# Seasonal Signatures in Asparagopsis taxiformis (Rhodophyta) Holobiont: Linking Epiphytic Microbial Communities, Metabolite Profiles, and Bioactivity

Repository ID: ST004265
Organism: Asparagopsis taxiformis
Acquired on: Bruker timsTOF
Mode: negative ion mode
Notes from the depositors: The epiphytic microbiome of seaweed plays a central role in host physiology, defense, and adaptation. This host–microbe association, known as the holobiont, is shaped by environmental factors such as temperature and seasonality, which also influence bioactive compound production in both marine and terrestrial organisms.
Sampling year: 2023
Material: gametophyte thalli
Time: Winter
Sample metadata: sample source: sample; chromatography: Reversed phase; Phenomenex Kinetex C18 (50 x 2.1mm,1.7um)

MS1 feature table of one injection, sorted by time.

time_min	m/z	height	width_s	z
0.32	143.916	1.8e3	15	-
0.49	598.511	3.2e3	7	-
0.52	306.802	3.8e3	7	-
0.52	530.542	3.7e3	7	-
0.52	222.907	3.4e3	7	-
0.52	532.537	3.3e3	7	-
0.52	494.604	3.3e3	7	-
0.52	154.997	2.9e3	7	-
0.52	350.733	2.8e3	7	-
0.52	420.692	2.7e3	7	-
0.52	326.724	2.7e3	7	-
0.52	115.004	2.4e3	9	-
0.52	187.025	2.3e3	9	-
0.52	200.915	2.3e3	9	-
0.54	202.913	2.7e3	7	-
0.58	255.233	1.7e3	167	-
0.61	378.707	3.2e3	7	-
0.61	344.673	2.4e3	7	-
0.61	157.036	1.9e3	16	-
0.63	342.675	3.7e3	8	-
0.63	159.015	3.2e3	8	-
0.63	469.580	2.3e3	7	-
0.63	340.678	2.2e3	8	-
0.63	160.977	1.9e3	12	-
0.63	234.976	1.7e3	10	-
0.66	332.982	3.6e3	11	-
0.66	515.568	2.9e3	12	-
0.66	359.016	2.0e3	8	-
0.66	394.657	1.9e3	6	-
0.72	220.996	3.7e3	28	-
0.72	517.566	3.0e3	12	-
0.72	718.316	1.5e3	17	-
0.74	215.849	1.9e3	11	-
0.76	261.838	2.0e3	13	-
0.76	172.941	1.9e3	12	-
0.81	263.835	1.8e3	10	-
0.83	216.891	2.9e3	15	-
0.85	309.824	2.2e3	20	-
0.85	338.741	1.6e3	64	-
0.87	420.677	1.5e3	10	-
